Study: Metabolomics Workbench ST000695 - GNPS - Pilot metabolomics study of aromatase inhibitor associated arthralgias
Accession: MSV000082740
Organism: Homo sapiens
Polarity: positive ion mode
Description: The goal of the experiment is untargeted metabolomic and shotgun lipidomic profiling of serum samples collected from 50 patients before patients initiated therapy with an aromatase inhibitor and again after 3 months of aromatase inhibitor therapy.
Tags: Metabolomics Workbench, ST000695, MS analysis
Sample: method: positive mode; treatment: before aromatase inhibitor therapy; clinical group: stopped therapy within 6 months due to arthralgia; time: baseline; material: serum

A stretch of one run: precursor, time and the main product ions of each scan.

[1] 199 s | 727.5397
309.2110; 13 / 323.2263; 21 / 327.2249; 3 / 341.2375; 7 / 383.2526; 14 / 443.2691; 18 / 454.2454; 3 / 607.4960; 25 / 625.5102; 3 / 667.5150; 100 / 685.5325; 5 / 686.5075; 3 / 727.5392; 37

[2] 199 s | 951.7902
309.2086; 4 / 323.2258; 5 / 383.2505; 2 / 607.4965; 16 / 667.5156; 100 / 891.7677; 11 / 951.7916; 22

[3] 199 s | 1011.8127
309.2133; 3 / 401.2589; 3 / 415.2048; 2 / 607.5049; 2 / 635.4895; 4 / 667.5192; 100 / 727.2608; 3 / 727.4388; 2 / 727.5043; 5 / 727.5516; 6 / 951.7813; 11 / 951.8217; 4 / 976.6694; 4 / 1011.8087; 69

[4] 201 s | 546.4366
57.0719; 3 / 125.0951; 8 / 171.1030; 13 / 195.0256; 2 / 227.1258; 37 / 245.1391; 26 / 247.2028; 3 / 313.2717; 8 / 324.2339; 3 / 341.3026; 65 / 409.4161; 5 / 466.3995; 4 / 487.2888; 5 / 511.4018; 100 / 529.3928; 15 / 529.4211; 16 / 529.4387; 3 / 546.4338; 68

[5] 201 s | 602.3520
166.0240; 1 / 195.0335; 2 / 217.0180; 11 / 217.0301; 2 / 219.1772; 1 / 220.1706; 1 / 221.1757; 8 / 222.1862; 1 / 250.1776; 6 / 408.3064; 14 / 482.2316; 3 / 602.3560; 100

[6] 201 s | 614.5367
179.1515; 12 / 245.2229; 20 / 263.2347; 20 / 279.2376; 6 / 281.2476; 100 / 299.2574; 47 / 317.2665; 85 / 329.2494; 7 / 415.2570; 10 / 561.4729; 8 / 561.4971; 19 / 569.3871; 6 / 579.4099; 8 / 579.4710; 10 / 579.5040; 28 / 597.5082; 34 / 597.5220; 18 / 614.5416; 19

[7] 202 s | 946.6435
367.2832; 5 / 384.2013; 4 / 602.3555; 100 / 946.6319; 16

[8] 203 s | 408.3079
81.0198; 15 / 149.0219; 20 / 150.0905; 7 / 164.1039; 8 / 178.1202; 9 / 192.1392; 7 / 195.1196; 6 / 206.1534; 15 / 220.1644; 6 / 221.1750; 83 / 222.1859; 11 / 249.1688; 7 / 250.1787; 100 / 266.1750; 34 / 362.3025; 19 / 390.3653; 9 / 391.2911; 17 / 408.3079; 50

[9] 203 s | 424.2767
89.0609; 9 / 101.0602; 12 / 133.0854; 9 / 149.0187; 8 / 149.0290; 6 / 170.9890; 7 / 173.1309; 7 / 177.1146; 12 / 237.1440; 6 / 237.1549; 19 / 239.1536; 35 / 266.1528; 6 / 323.2243; 63 / 341.2178; 11 / 341.2382; 13 / 342.1877; 18 / 407.3502; 28 / 424.2780; 100

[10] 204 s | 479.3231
59.0623; 17 / 195.0378; 10 / 309.2080; 7 / 314.9877; 6 / 323.2315; 6 / 444.3981; 4 / 479.3235; 100

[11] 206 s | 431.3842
116.9704; 17 / 134.9793; 3 / 152.9857; 3 / 173.1346; 6 / 181.1531; 3 / 193.1610; 5 / 195.0352; 65 / 227.1630; 3 / 227.1917; 5 / 228.1968; 10 / 237.0819; 100 / 244.1882; 11 / 312.3032; 12 / 369.0482; 3 / 371.2346; 2 / 386.3310; 2 / 414.3040; 3 / 431.3858; 75

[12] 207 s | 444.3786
59.0630; 73 / 59.0904; 4 / 250.1794; 10 / 299.1588; 6 / 309.2072; 3 / 310.2104; 5 / 315.1783; 4 / 323.2221; 6 / 324.2314; 29 / 342.2350; 9 / 363.3430; 8 / 384.2076; 4 / 384.2297; 4 / 384.2528; 4 / 399.2476; 21 / 427.2904; 7 / 427.3184; 4 / 444.3809; 100

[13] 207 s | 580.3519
116.9693; 7 / 134.9808; 3 / 147.1176; 2 / 184.0708; 3 / 195.0349; 100 / 298.3082; 9 / 363.1721; 3 / 379.9138; 2 / 495.3627; 15 / 524.3801; 27 / 562.4171; 4 / 562.4623; 8 / 562.4865; 2 / 563.3001; 9 / 563.3528; 4 / 563.3906; 4 / 580.3577; 27

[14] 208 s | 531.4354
59.0627; 21 / 91.0591; 7 / 119.0850; 73 / 133.0626; 6 / 133.0706; 9 / 151.0775; 28 / 195.0394; 15 / 235.1463; 6 / 237.1600; 9 / 263.1318; 14 / 307.1082; 9 / 397.2003; 11 / 417.3706; 100 / 496.3617; 18 / 497.3358; 20 / 514.3551; 42 / 514.3821; 11 / 531.4373; 82

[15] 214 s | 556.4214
133.0871; 3 / 145.1035; 2 / 163.1104; 6 / 209.1170; 12 / 257.2475; 4 / 283.1578; 15 / 313.2745; 34 / 356.0821; 2 / 357.0582; 4 / 371.2289; 8 / 373.1074; 4 / 521.3810; 100 / 539.3936; 16 / 556.4277; 68

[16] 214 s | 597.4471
59.0627; 7 / 195.0389; 12 / 219.1761; 29 / 279.2270; 5 / 280.2293; 3 / 281.2467; 6 / 317.2616; 3 / 418.3793; 8 / 432.3948; 4 / 526.4661; 5 / 543.4789; 3 / 544.4761; 14 / 562.4861; 60 / 579.4689; 7 / 580.4209; 5 / 580.4614; 6 / 580.5041; 15 / 597.4482; 100

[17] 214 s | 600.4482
133.0662; 2 / 133.0918; 1 / 177.0891; 18 / 322.2412; 1 / 356.8029; 1 / 403.2121; 1 / 415.2284; 2 / 415.2498; 4 / 415.2839; 1 / 478.1375; 1 / 529.4996; 4 / 547.5081; 10 / 565.4975; 1 / 565.5277; 1 / 583.2870; 1 / 583.3625; 3 / 583.4156; 1 / 600.4519; 100

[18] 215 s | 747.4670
177.0907; 24 / 178.0899; 8 / 276.0961; 21 / 382.1417; 6 / 400.1552; 12 / 438.1941; 9 / 456.2123; 6 / 506.1959; 57 / 544.2405; 15 / 553.2540; 10 / 562.2552; 53 / 600.3057; 10 / 618.3193; 100 / 618.3456; 12 / 674.3793; 49 / 730.4332; 10 / 730.4545; 17 / 747.4715; 60

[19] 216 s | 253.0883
59.0627; 42 / 88.9384; 3 / 116.9681; 50 / 134.9781; 4 / 152.9893; 3 / 195.0358; 100 / 253.0887; 12

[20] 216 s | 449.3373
59.0625; 93 / 83.0463; 5 / 153.1228; 7 / 195.0326; 13 / 195.0422; 4 / 223.1629; 6 / 279.1085; 7 / 279.2267; 17 / 389.0892; 11 / 431.0154; 14 / 449.3405; 100

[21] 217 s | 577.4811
119.0853; 25 / 120.0901; 12 / 133.0629; 5 / 195.0352; 7 / 243.0987; 4 / 279.2352; 8 / 391.3538; 11 / 391.3741; 6 / 397.1926; 5 / 398.2040; 12 / 412.1866; 4 / 449.3672; 8 / 532.2760; 100 / 541.4594; 18 / 542.3624; 6 / 559.4516; 8 / 559.4789; 16 / 577.4816; 42

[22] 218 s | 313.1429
59.0646; 3 / 91.0545; 75 / 118.0883; 10 / 119.0842; 2 / 119.0916; 7 / 121.0251; 2 / 149.0227; 100 / 205.0895; 25 / 239.1899; 2 / 252.9625; 4 / 268.2533; 3 / 278.1795; 2 / 295.1889; 10 / 296.1903; 3 / 296.2690; 3 / 313.1446; 23

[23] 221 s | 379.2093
121.1045; 11 / 149.0240; 30 / 172.9456; 7 / 214.9526; 41 / 217.0163; 8 / 233.1917; 11 / 251.2016; 15 / 256.9625; 18 / 257.0034; 11 / 258.9426; 7 / 258.9635; 17 / 280.0892; 14 / 280.2303; 13 / 308.2215; 42 / 318.9763; 8 / 326.2321; 96 / 344.2447; 55 / 362.2560; 100

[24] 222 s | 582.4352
135.1168; 2 / 163.1123; 3 / 209.1167; 12 / 283.1530; 11 / 339.2901; 33 / 509.1841; 8 / 535.2423; 2 / 547.3978; 100 / 565.2479; 75 / 565.4105; 11 / 582.4366; 35

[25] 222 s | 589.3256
59.0632; 20 / 119.1003; 1 / 195.0327; 4 / 201.0507; 2 / 315.1793; 2 / 384.2975; 2 / 384.3224; 1 / 395.0663; 3 / 395.0835; 1 / 484.3727; 6 / 529.0381; 1 / 529.1972; 3 / 554.4139; 3 / 572.3146; 2 / 572.3873; 4 / 589.3297; 100

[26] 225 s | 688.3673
105.0701; 10 / 285.1702; 11 / 391.1856; 6 / 391.2905; 8 / 405.1718; 6 / 413.2208; 6 / 415.2255; 22 / 431.2300; 51 / 483.1885; 8 / 483.3805; 9 / 511.2469; 6 / 549.2698; 27 / 551.2863; 66 / 653.5095; 9 / 671.3406; 91 / 671.4815; 11 / 671.5443; 5 / 688.3710; 100

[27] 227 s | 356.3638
59.0629; 100 / 161.0885; 4 / 249.1870; 3 / 253.1495; 13 / 298.3090; 13 / 314.9770; 4 / 339.2469; 6 / 339.3244; 5 / 339.3425; 5 / 356.3637; 39

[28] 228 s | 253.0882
59.0630; 53 / 88.9405; 3 / 116.9686; 72 / 134.9766; 5 / 195.0359; 100 / 253.0880; 12

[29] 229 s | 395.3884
59.0655; 12 / 71.0870; 8 / 135.1152; 11 / 137.1298; 33 / 196.1272; 4 / 249.1887; 5 / 274.9408; 20 / 274.9587; 20 / 303.1774; 5 / 324.2142; 6 / 378.2636; 24 / 378.3377; 12 / 395.3831; 100

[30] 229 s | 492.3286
57.0727; 2 / 163.0183; 5 / 195.0368; 34 / 251.0495; 26 / 257.1933; 4 / 307.1131; 38 / 363.1703; 68 / 419.1983; 3 / 419.2344; 62 / 433.2698; 4 / 436.1682; 10 / 457.3074; 4 / 457.3693; 3 / 475.2995; 100 / 492.3339; 75

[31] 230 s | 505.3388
59.0623; 9 / 59.0693; 2 / 133.0642; 1 / 146.1032; 1 / 166.1078; 2 / 177.1135; 3 / 195.0396; 3 / 337.2198; 3 / 408.3767; 2 / 444.9850; 5 / 470.3802; 8 / 488.2920; 2 / 505.3374; 100

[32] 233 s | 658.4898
133.0650; 2 / 133.0847; 2 / 177.0915; 19 / 313.2675; 3 / 385.2483; 2 / 459.2644; 5 / 467.3779; 1 / 481.3606; 2 / 587.4661; 2 / 598.4224; 6 / 605.4733; 6 / 623.4106; 2 / 623.4484; 3 / 623.4826; 3 / 641.3969; 1 / 641.4670; 5 / 641.5031; 2 / 658.4871; 100

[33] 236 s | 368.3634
59.0632; 55 / 101.0613; 67 / 102.0953; 3 / 131.0685; 3 / 149.0252; 22 / 159.0976; 5 / 221.0827; 14 / 293.2134; 9 / 305.2081; 2 / 307.9881; 17 / 310.3082; 23 / 333.2094; 12 / 333.2764; 10 / 351.1898; 20 / 351.2396; 100 / 351.2940; 35 / 368.3629; 39

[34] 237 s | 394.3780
59.0625; 100 / 89.0588; 3 / 149.0186; 3 / 195.1227; 8 / 232.9819; 7 / 293.0085; 6 / 311.0136; 3 / 341.2456; 3 / 377.2587; 4 / 377.3246; 13 / 394.3795; 54

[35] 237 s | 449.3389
59.0632; 66 / 195.0337; 3 / 330.9359; 2 / 388.9567; 4 / 407.2351; 3 / 431.3799; 7 / 431.4062; 4 / 432.2802; 4 / 449.3357; 100

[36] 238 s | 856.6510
227.1284; 7 / 399.2406; 16 / 439.2689; 10 / 493.3920; 8 / 509.3829; 24 / 521.3495; 6 / 539.3594; 9 / 633.5188; 10 / 663.4883; 11 / 681.4786; 6 / 681.5060; 11 / 703.5191; 8 / 785.5874; 8 / 803.6072; 28 / 821.6035; 9 / 821.6181; 5 / 839.6168; 5 / 856.6426; 100

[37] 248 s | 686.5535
229.1444; 28 / 279.1686; 9 / 296.3286; 7 / 339.2904; 54 / 351.2470; 14 / 369.2711; 16 / 385.2246; 7 / 391.2845; 15 / 481.3794; 13 / 493.3895; 88 / 511.3988; 22 / 533.4222; 72 / 615.4922; 25 / 633.4815; 12 / 633.5112; 50 / 651.4700; 18 / 651.5143; 24 / 686.5453; 100

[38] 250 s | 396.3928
55.0576; 2 / 57.0721; 3 / 59.0626; 100 / 59.0884; 3 / 101.0608; 21 / 113.1356; 9 / 119.0710; 3 / 121.0319; 2 / 131.0702; 3 / 149.0229; 82 / 249.0781; 8 / 261.1513; 10 / 351.2408; 3 / 379.2136; 34 / 379.2481; 4 / 379.3010; 3 / 379.3188; 3 / 396.3948; 50

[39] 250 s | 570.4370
133.0657; 6 / 133.0867; 1 / 177.0906; 49 / 255.2327; 2 / 371.2130; 13 / 489.4597; 7 / 510.2172; 1 / 517.4581; 8 / 535.3884; 3 / 535.4567; 1 / 535.4828; 5 / 553.3848; 2 / 553.4233; 1 / 553.4815; 9 / 570.4382; 100

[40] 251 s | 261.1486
98.9760; 100 / 99.9786; 39 / 116.9883; 7 / 140.0050; 29 / 158.9971; 52 / 159.9760; 17 / 160.0014; 12 / 160.0421; 8 / 200.0312; 19 / 200.0647; 5 / 244.1918; 21

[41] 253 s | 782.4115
184.0734; 5 / 202.1110; 1 / 216.1213; 1 / 219.1722; 1 / 499.2983; 1 / 533.8379; 1 / 574.8802; 1 / 782.4124; 100

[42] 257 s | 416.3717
81.0693; 1 / 120.0935; 1 / 129.0532; 6 / 147.0817; 3 / 199.0654; 3 / 199.0761; 3 / 299.1627; 8 / 299.1778; 5 / 311.2902; 2 / 319.2880; 5 / 356.1703; 4 / 371.3103; 5 / 399.1856; 3 / 399.2503; 50 / 399.3174; 19 / 399.3411; 13 / 399.3607; 4 / 416.3725; 100

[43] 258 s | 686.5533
195.0339; 6 / 227.1263; 9 / 229.1400; 5 / 277.2060; 5 / 339.2906; 27 / 369.2617; 8 / 481.3875; 5 / 493.3889; 100 / 495.3861; 7 / 509.3597; 7 / 511.3965; 14 / 533.4233; 56 / 615.4610; 6 / 615.4965; 38 / 633.5090; 62 / 651.5078; 41 / 669.5276; 15 / 686.5549; 87

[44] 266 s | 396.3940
59.0629; 100 / 71.0864; 3 / 101.0602; 10 / 113.1333; 4 / 119.0710; 2 / 149.0239; 41 / 249.0738; 5 / 261.1509; 3 / 378.2775; 2 / 379.2125; 24 / 396.3945; 37

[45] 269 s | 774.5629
184.0728; 25 / 756.5502; 68 / 774.5596; 100

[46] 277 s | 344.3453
98.9825; 5 / 133.0859; 3 / 152.0610; 4 / 153.0733; 3 / 215.0254; 5 / 229.0992; 4 / 233.0382; 3 / 251.0435; 6 / 327.0789; 100 / 327.2002; 15 / 330.0537; 3 / 344.3480; 97

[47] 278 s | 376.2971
59.0620; 1 / 182.1777; 3 / 182.1872; 2 / 256.9549; 4 / 256.9724; 4 / 267.2663; 1 / 273.9922; 4 / 323.2191; 4 / 341.3011; 16 / 359.3083; 5 / 359.3464; 14 / 374.2930; 2 / 376.2941; 100

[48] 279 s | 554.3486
139.0698; 5 / 217.0175; 100 / 301.0264; 2 / 355.0607; 2 / 355.0740; 5 / 360.3163; 12 / 361.3364; 7 / 371.0997; 3 / 481.0869; 3 / 495.2026; 9 / 498.1095; 28

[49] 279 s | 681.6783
59.0628; 10 / 195.0363; 3 / 327.0823; 3 / 344.3117; 2 / 344.3512; 100 / 552.3259; 4 / 621.2839; 7 / 621.3093; 41 / 621.4232; 7 / 628.4654; 6 / 646.4628; 9 / 664.4716; 6 / 681.6755; 23

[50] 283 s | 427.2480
59.0646; 1 / 71.0846; 1 / 101.0575; 3 / 164.9866; 9 / 179.0006; 19 / 180.9762; 7 / 192.9787; 2 / 194.9940; 8 / 247.0618; 8 / 261.0762; 4 / 324.3161; 3 / 345.1750; 3 / 410.2718; 9 / 410.3953; 11 / 427.2529; 100

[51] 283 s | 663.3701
59.0647; 4 / 184.0729; 5 / 185.0798; 1 / 185.0884; 1 / 326.3246; 1 / 326.3527; 4 / 486.3450; 2 / 603.1573; 2 / 605.3115; 4 / 628.5308; 2 / 645.4966; 1 / 663.3715; 100

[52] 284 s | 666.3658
279.1163; 2 / 335.1775; 2 / 433.1516; 3 / 453.1218; 2 / 509.1861; 11 / 565.2472; 8 / 621.3099; 92 / 631.4883; 4 / 666.3676; 100

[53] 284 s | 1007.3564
479.0816; 4 / 895.2349; 41 / 951.2961; 27 / 1007.3554; 100

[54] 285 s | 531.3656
59.0627; 15 / 230.1437; 1 / 279.0909; 1 / 351.2653; 1 / 471.3362; 2 / 496.4057; 27 / 514.4178; 1 / 514.4370; 1 / 531.3692; 100

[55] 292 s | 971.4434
195.0328; 5 / 453.1254; 14 / 509.1860; 21 / 565.2526; 6 / 566.2361; 5 / 621.3102; 100 / 622.3063; 35 / 622.3355; 10 / 638.3375; 14 / 638.3610; 4 / 639.3453; 4 / 659.2592; 7 / 660.8990; 7 / 683.2131; 9 / 683.2422; 15 / 684.2339; 17 / 685.2332; 6 / 971.4317; 26

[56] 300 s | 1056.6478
419.3186; 11 / 509.1828; 3 / 565.2486; 7 / 621.3102; 100 / 638.3350; 31 / 666.3623; 3 / 1056.6455; 16

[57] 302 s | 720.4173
83.0915; 1 / 100.1121; 10 / 184.0711; 7 / 185.0750; 1 / 185.0836; 1 / 186.0763; 1 / 465.3512; 1 / 466.3413; 2 / 621.3051; 6 / 621.3333; 3 / 720.4165; 100

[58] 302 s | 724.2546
667.1964; 3 / 683.2314; 100 / 724.2590; 33

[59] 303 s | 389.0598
116.9678; 23 / 134.9786; 4 / 195.0361; 100 / 371.0546; 22 / 389.0628; 7

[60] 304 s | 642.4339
105.0704; 11 / 313.2727; 3 / 385.2957; 7 / 467.3737; 5 / 505.3568; 5 / 507.4015; 7 / 519.3291; 3 / 589.4824; 6 / 607.4868; 5 / 625.3280; 2 / 625.4066; 100 / 642.4363; 35
